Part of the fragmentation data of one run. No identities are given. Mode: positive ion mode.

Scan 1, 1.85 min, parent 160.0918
97.025/12;103.052/20
105.045/11;114.090/33
115.052/16;116.049/16
118.086/100;121.074/17
121.094/11;127.053/12
129.044/11;130.067/32
136.046/10;142.068/11
143.060/20;144.044/23
144.063/11;158.097/11

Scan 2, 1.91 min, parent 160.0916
96.054/18;97.087/32
100.109/19;103.055/26
104.048/18;105.069/18
107.064/20;113.963/19
114.090/100;115.053/53
118.086/50;119.081/26
120.044/15;123.042/17
128.060/29;130.063/34
142.066/18;144.079/19

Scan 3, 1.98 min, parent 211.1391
95.059/5;105.069/4
121.075/10;122.083/7
123.091/7;129.069/5
132.080/7;133.064/10
135.091/7;136.099/41
150.091/7;151.122/100
152.125/11;165.139/4
193.133/13

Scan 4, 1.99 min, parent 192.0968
98.059/10;105.068/7
108.067/8;116.049/62
117.052/8;121.076/11
123.091/16;135.091/7
136.098/12;144.043/100
144.077/6;145.047/13
151.122/6;154.073/9
162.055/31;165.071/6
189.068/9;192.093/9

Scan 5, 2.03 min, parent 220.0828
103.054/14;115.053/15
126.037/18;130.064/37
131.047/6;133.076/8
143.072/6;156.067/5
159.044/12;163.126/6
166.073/5;172.042/8
189.070/12;190.077/8
191.085/100;192.091/36
201.102/17;205.132/5

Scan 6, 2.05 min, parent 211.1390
121.075/8;122.083/5
123.091/6;135.091/6
136.099/36;151.122/100
152.126/9;165.139/4
193.133/14

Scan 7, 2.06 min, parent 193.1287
98.058/6;107.058/7
108.067/13;115.053/6
116.049/50;117.053/6
121.075/13;123.091/39
124.112/5;135.092/13
136.099/9;144.044/100
145.046/12;151.123/13
162.055/35;169.135/5
189.071/8;191.085/24

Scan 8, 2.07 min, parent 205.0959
103.053/51;107.049/32
115.052/29;121.075/35
128.063/30;131.049/62
135.091/28;136.098/53
147.091/32;151.122/100
155.058/40;159.043/36
165.070/39;189.072/37
190.076/33;202.077/77
203.085/86;205.099/63

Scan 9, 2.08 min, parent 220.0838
103.053/16;115.053/19
126.036/14;130.065/100
131.051/9;131.068/7
134.956/8;143.074/14
158.084/8;159.043/21
165.070/11;172.043/15
183.092/7;189.071/13
190.077/15;191.085/98
192.091/31;201.102/8

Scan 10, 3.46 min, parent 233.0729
104.052/31;108.042/16
109.075/18;125.072/21
130.065/31;137.071/100
143.073/22;144.043/17
146.060/15;151.086/15
154.065/18;157.079/19
158.028/14;158.098/19
185.074/54;202.077/32
203.081/18;212.039/22

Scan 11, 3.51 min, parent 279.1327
103.020/5;105.033/5
115.053/5;142.041/4
190.077/6;191.086/46
192.093/82;193.097/13
202.078/16;203.085/27
204.092/10;205.100/15
219.080/6;220.088/100
221.091/14;235.112/9

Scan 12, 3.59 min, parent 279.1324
103.020/11;105.033/4
115.054/5;130.087/5
144.101/6;155.060/4
190.077/7;191.085/51
192.093/89;193.097/11
202.078/15;203.085/28
204.092/12;205.101/14
219.080/6;220.088/100
221.092/15;235.112/8

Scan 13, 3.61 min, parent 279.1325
103.020/10;105.033/6
115.053/6;130.085/6
144.101/6;190.077/6
191.085/50;192.093/80
193.097/12;202.078/15
203.085/28;204.092/12
205.100/15;219.080/6
220.088/100;221.092/16
235.112/7

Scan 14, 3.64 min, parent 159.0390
95.048/6;102.045/10
103.053/100;104.057/8
105.043/11;115.054/6
116.975/6;131.050/7

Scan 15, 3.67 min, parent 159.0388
95.047/12;102.045/10
103.053/100;104.057/11
105.043/13;115.052/6
131.048/18

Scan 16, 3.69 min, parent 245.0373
96.043/12;98.059/16
110.059/13;111.067/15
112.111/12;113.057/8
120.079/10;121.074/12
124.075/9;130.087/10
138.090/13;139.098/7
140.106/100;141.111/6
149.071/6;156.101/7
180.101/8;186.113/6

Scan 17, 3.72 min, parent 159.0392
95.049/9;102.045/12
103.053/100;104.056/14
105.044/19;131.048/20
143.074/6

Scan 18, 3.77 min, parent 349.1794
95.059/46;96.067/8
104.999/20;110.070/9
112.086/12;128.081/45
128.107/17;132.047/10
132.100/8;133.031/63
137.023/43;150.057/8
151.087/19;211.118/33
220.060/16;221.095/39
333.149/10;349.183/100

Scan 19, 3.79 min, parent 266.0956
97.968/6;120.056/5
120.080/9;123.091/5
135.091/4;147.091/5
149.108/6;151.037/5
151.085/5;163.086/6
187.122/7;191.085/12
192.092/13;205.133/100
206.136/6;220.090/8
233.128/6;251.138/6

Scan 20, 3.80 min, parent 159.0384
95.048/9;102.046/8
103.053/100;104.058/14
105.043/23;107.048/7
115.052/7;117.056/5
131.048/11

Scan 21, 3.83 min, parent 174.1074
97.065/5;103.052/8
104.049/9;117.057/7
118.064/12;128.049/13
128.106/100;129.110/11
132.044/14;132.101/74
133.106/5;159.044/7

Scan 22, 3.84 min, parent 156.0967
95.063/5;102.044/10
103.054/100;104.056/7
105.044/15;107.049/20
115.055/5;117.057/6
128.062/6;131.049/7
136.099/5;142.063/5
143.073/9

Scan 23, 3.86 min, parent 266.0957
104.014/7;106.065/6
116.070/6;120.056/13
120.080/9;131.974/6
132.082/6;141.969/15
150.023/6;162.067/6
163.087/7;177.102/6
178.044/6;191.084/12
192.091/9;205.095/6
205.133/100;206.137/7

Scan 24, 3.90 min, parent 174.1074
97.063/4;118.065/5
128.049/4;128.107/86
129.110/10;132.045/6
132.102/100;133.105/6

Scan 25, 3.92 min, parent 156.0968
95.052/9;96.973/7
100.944/14;102.045/9
103.052/100;104.056/12
105.034/9;105.043/18
106.061/9;110.072/7
113.071/15;115.052/25
116.062/12;125.047/11
130.063/9;131.050/22
136.078/10;143.071/19

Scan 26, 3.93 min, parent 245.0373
111.043/9;113.059/8
116.070/11;117.054/8
128.070/8;129.054/16
134.095/11;138.091/38
140.106/16;152.107/13
180.102/100;181.105/9
185.107/14;198.112/60
208.097/11;226.107/9
227.085/15;227.118/14

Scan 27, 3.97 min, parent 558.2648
166.054/4;168.070/7
212.059/66;213.063/8
230.070/47;231.074/4
248.080/11;272.080/6
297.148/11;385.165/100
386.168/15;387.168/4
403.175/49;404.178/8

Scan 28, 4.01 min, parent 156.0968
95.061/32;98.058/29
99.007/29;102.045/44
104.048/41;105.000/29
105.056/34;105.078/32
106.064/56;110.069/40
113.069/44;117.057/29
124.058/31;128.064/38
128.108/100;131.087/30
134.060/61;141.969/47

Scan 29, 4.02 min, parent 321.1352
96.044/12;98.069/20
107.048/41;115.097/31
128.106/16;131.049/100
133.060/25;148.041/13
148.076/65;157.076/13
158.027/13;171.044/15
173.060/41;175.086/20
190.085/35;211.071/13
228.098/33;266.137/17

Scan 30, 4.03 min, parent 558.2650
166.053/9;168.069/8
212.059/68;213.063/7
230.070/43;248.080/12
272.081/6;297.149/10
315.159/5;385.165/100
386.168/17;403.176/51
404.178/7

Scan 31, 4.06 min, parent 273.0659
100.038/32;110.059/30
122.059/93;133.031/37
136.075/35;138.091/28
164.071/86;170.064/98
175.087/25;177.103/36
182.081/45;192.065/24
196.095/25;209.107/39
210.076/46;212.074/100
221.092/37;230.084/29

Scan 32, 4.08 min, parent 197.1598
111.054/65;111.090/10
112.062/38;122.082/4
123.091/7;139.086/25
141.102/100;142.104/7
149.108/8;153.102/12
167.118/33;168.125/27
169.168/9

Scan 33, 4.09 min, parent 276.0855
104.052/23;110.059/28
122.059/58;127.032/19
133.032/21;136.075/41
138.091/19;164.071/77
170.064/100;182.081/27
191.085/46;192.093/84
203.085/27;209.107/26
210.077/24;212.074/83
220.088/78;230.084/26

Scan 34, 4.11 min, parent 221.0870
103.054/19;118.065/12
120.079/23;124.038/13
135.025/17;135.092/11
137.106/13;147.091/10
160.075/13;165.102/29
175.086/100;176.089/14
177.102/11;191.085/38
192.064/12;192.092/15
193.096/24;203.081/17

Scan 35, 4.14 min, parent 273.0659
122.059/8;136.075/8
147.091/8;160.076/10
164.071/14;165.102/18
170.063/15;175.087/66
176.090/15;177.101/8
192.066/15;193.097/31
194.100/7;203.082/9
210.076/8;212.074/13
221.092/100;222.095/28

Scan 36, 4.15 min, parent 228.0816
96.044/26;97.990/38
100.039/22;101.023/37
103.053/37;120.080/90
122.060/23;125.069/22
135.025/100;135.055/63
135.090/41;136.037/23
137.021/23;144.079/35
170.063/35;181.097/31
191.087/27;202.077/39

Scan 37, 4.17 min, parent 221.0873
103.053/21;120.079/29
124.038/28;132.080/16
135.026/42;137.107/20
146.060/10;147.091/16
160.076/16;165.102/37
175.087/100;176.091/13
177.103/15;191.085/51
192.065/17;192.092/18
193.097/47;203.082/12

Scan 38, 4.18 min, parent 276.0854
104.052/20;110.059/26
111.043/16;122.060/65
127.033/16;129.054/17
136.075/31;164.070/83
170.063/100;182.081/30
191.085/46;192.093/80
202.078/19;203.086/32
210.076/38;212.074/80
220.088/77;230.084/32

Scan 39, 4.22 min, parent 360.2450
104.052/100;120.079/16
129.102/11;130.087/23
132.066/74;147.112/32
151.085/20;159.013/17
163.088/11;169.079/14
177.102/20;186.147/20
192.094/21;205.101/21
206.066/17;220.089/67
221.090/16;262.056/20

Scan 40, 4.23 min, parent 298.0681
96.081/32;104.051/54
115.054/38;120.081/42
130.065/21;132.065/48
146.059/44;151.084/24
163.034/23;175.007/32
185.000/33;191.084/33
192.094/51;193.097/31
203.086/29;206.078/56
220.089/100;221.094/23

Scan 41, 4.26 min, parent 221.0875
103.053/14;117.056/12
120.080/22;124.039/16
137.106/21;147.091/12
149.107/12;160.077/20
165.073/13;165.102/30
175.087/90;177.101/15
189.069/17;190.077/16
191.085/100;192.092/25
193.097/70;203.081/17

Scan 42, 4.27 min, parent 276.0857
100.039/21;110.059/21
111.044/20;122.060/54
136.075/27;138.091/19
164.071/71;170.064/85
182.081/28;191.086/62
192.094/98;202.078/20
203.085/30;204.094/16
210.076/34;212.074/77
220.088/100;230.085/24

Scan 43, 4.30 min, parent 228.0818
95.059/10;96.066/9
105.068/12;107.059/8
109.075/19;117.055/9
122.083/48;123.090/10
135.091/100;136.095/9
155.065/7;156.082/11
159.013/10;177.024/8
183.095/50;184.097/11
202.078/17;225.112/9

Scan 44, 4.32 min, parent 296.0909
95.059/25;100.111/68
105.033/25;115.054/24
120.079/22;141.021/27
157.076/19;163.044/23
175.002/27;185.000/23
191.086/39;192.093/60
205.080/22;205.101/27
211.086/19;220.090/100
221.092/19;235.114/35

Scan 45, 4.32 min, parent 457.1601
110.059/37;111.042/22
120.080/34;128.070/32
129.055/22;132.080/62
146.081/100;148.061/22
158.063/42;166.087/31
178.086/17;248.094/26
264.123/41;282.133/17
291.117/32;292.119/54
293.119/18;310.129/64

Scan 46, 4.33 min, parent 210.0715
98.058/50;102.036/49
110.059/36;111.055/91
114.091/22;120.044/30
120.079/37;123.056/33
125.070/82;137.071/84
138.079/58;139.086/100
154.073/27;154.109/41
159.059/32;164.070/57
167.118/92;187.126/44

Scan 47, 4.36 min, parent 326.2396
95.058/15;112.087/16
114.090/18;130.064/22
139.086/17;152.944/14
158.071/10;172.086/10
173.095/45;174.054/13
186.102/31;191.117/12
218.073/14;234.106/100
235.110/13;260.086/28
278.095/29;279.100/10

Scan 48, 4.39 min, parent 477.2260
120.044/67;121.047/4
197.130/4;207.058/4
216.068/3;230.136/5
261.129/3;380.163/5
477.230/100

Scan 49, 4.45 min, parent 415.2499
120.080/100;121.084/8
162.092/22;166.086/39
167.090/4;208.097/12

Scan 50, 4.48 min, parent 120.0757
95.048/4;102.045/14
103.053/100;104.057/5
104.072/6;105.044/28
118.065/9

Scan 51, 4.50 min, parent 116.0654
95.049/7;102.045/15
103.053/100;104.055/7
105.044/23

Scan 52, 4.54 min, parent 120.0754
95.047/7;102.047/6
103.053/100;104.057/11
105.044/29;106.046/10
118.064/7;120.079/18

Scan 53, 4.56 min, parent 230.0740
97.990/39;103.053/8
109.074/10;110.095/8
116.001/10;118.065/9
120.080/38;121.075/19
123.091/20;133.075/7
135.091/100;136.095/10
137.106/14;138.091/18
155.062/16;183.095/31
202.055/9;202.078/10

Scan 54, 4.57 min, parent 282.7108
100.111/19;112.086/10
114.090/14;120.080/100
121.083/7;128.106/24
142.086/11;156.101/14
162.091/31;166.086/51
192.093/9;205.101/5
208.097/12;220.088/26
221.092/22;225.170/6
227.175/6

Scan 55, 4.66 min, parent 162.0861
103.053/100;105.044/17
106.062/6;116.049/5
117.056/9;118.065/7
119.070/6;120.081/100
126.961/5;130.064/18
130.931/4;132.080/4
143.059/9;144.066/7
146.056/4;150.112/4
158.027/6;159.064/4

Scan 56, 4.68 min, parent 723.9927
132.066/43;159.077/42
187.071/39;205.096/87
216.103/25;276.090/32
298.104/26;299.090/33
319.090/27;348.157/66
370.136/67;371.140/37
372.145/26;381.165/24
447.103/26;450.185/61
451.188/25;723.992/100

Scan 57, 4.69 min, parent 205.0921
103.053/35;104.057/4
118.064/13;120.080/100
121.082/8;130.064/11
163.123/5

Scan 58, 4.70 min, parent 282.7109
100.111/16;112.086/24
114.090/100;115.094/8
128.107/17;142.086/73
143.089/6;156.101/13
185.165/9;192.093/13
205.101/8;213.160/26
220.088/43;221.092/15
227.177/7;235.112/7
239.187/10;244.213/14

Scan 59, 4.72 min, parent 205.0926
103.054/28;115.053/5
118.065/9;120.080/100
121.077/8;122.083/11
123.091/6;130.065/16
149.108/5;163.124/10

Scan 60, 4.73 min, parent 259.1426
98.059/100;104.052/12
106.064/10;111.054/10
117.056/8;118.064/32
119.070/11;125.070/17
131.071/9;134.060/10
146.063/63;162.055/18
164.052/54;191.084/11
192.091/8;203.084/18
211.145/13;240.051/11

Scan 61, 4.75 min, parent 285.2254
95.059/10;100.111/36
112.086/17;114.090/100
115.093/6;120.080/5
128.106/22;142.086/29
156.101/6;191.085/6
192.092/9;193.096/8
213.160/5;220.088/8
221.092/8;236.082/9
237.089/5;266.129/8

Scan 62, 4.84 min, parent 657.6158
159.076/82;187.071/100
187.107/69;187.145/21
215.139/19;258.134/26
288.119/58;383.191/25
401.204/19;595.263/21
595.932/20;651.287/52
651.617/87;651.954/34
652.288/25;653.336/42
654.337/26;657.622/97

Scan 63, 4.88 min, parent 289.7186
95.059/4;100.111/100
101.114/6;112.086/21
114.091/29;128.106/85
129.109/6;142.086/24
156.101/53;157.105/5
185.164/7;199.181/6
213.160/9;227.177/24
239.187/11;241.191/5
244.213/27;245.216/4

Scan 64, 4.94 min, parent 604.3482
99.042/9;128.106/11
132.062/7;133.086/15
137.058/8;154.046/11
173.092/7;177.113/8
187.071/6;188.109/10
200.141/8;256.097/13
295.167/11;347.106/14
369.145/100;370.151/14
371.144/7;587.334/7

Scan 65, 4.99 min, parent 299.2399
100.111/100;101.114/7
104.052/6;110.070/8
112.086/5;114.091/6
128.106/31;156.101/15
227.177/7;244.214/9

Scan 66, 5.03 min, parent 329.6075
100.111/7;112.086/40
114.090/65;142.086/100
185.165/13;196.133/16
213.159/35;220.166/18
225.170/27;227.175/15
255.169/7;276.709/8
289.722/20;290.226/8
292.237/19;326.243/41
327.136/19;327.247/8

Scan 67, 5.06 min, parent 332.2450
95.059/8;112.086/36
114.090/87;115.094/7
142.086/100;143.089/8
150.129/5;185.165/17
196.133/16;213.160/33
220.168/12;225.171/22
227.176/8;255.170/7
276.710/5;326.244/41
327.247/8

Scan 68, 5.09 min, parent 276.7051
95.084/6;118.085/4
126.091/6;128.106/30
129.103/7;156.101/5
191.086/5;192.093/34
203.085/12;204.093/5
205.101/14;220.088/100
235.111/12

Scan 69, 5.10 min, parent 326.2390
95.060/9;95.085/7
110.071/11;112.087/15
114.091/100;115.093/5
126.093/5;132.065/15
142.086/45;146.058/5
185.164/5;196.133/14
213.160/11;225.171/4
326.244/8

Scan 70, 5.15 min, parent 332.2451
95.059/7;112.086/37
114.090/73;115.094/5
142.086/100;143.089/7
150.129/5;185.165/19
196.133/14;213.160/33
220.167/14;225.171/25
227.175/9;255.170/7
276.710/8;326.244/44
327.247/8;332.250/5

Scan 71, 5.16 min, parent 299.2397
100.111/100;101.114/7
112.086/10;114.091/14
128.106/84;129.110/6
141.113/5;142.086/9
156.101/48;185.164/6
199.181/5;227.176/12
239.186/6;241.194/6
244.213/7;258.229/29

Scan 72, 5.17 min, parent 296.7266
100.111/100;101.114/8
112.086/10;114.091/16
128.106/88;129.110/6
141.113/4;142.086/11
156.102/45;157.105/6
185.164/5;199.181/5
227.175/12;239.187/8
241.197/4;244.213/5
258.228/29

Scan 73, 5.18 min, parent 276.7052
95.085/4;126.091/6
127.032/8;165.102/10
179.064/4;191.086/4
192.093/30;203.086/14
205.101/16;220.088/100
235.111/11;255.063/7

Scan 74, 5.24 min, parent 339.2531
95.059/12;100.111/39
112.086/60;114.090/92
128.106/49;142.086/100
143.089/8;156.101/47
185.165/20;210.149/22
213.160/42;225.171/39
227.175/30;241.191/8
269.186/8;283.718/10
326.244/39;327.246/7

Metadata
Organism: Photorhabdus or Xenorhabdus
MS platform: impact
Preparation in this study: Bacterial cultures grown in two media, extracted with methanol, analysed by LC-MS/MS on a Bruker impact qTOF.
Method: Bruker impact qTOF LC-MS/MS
Extract: methanol
Material: bacterial culture extract
Study: PhotoXeno Thai screen
Tags: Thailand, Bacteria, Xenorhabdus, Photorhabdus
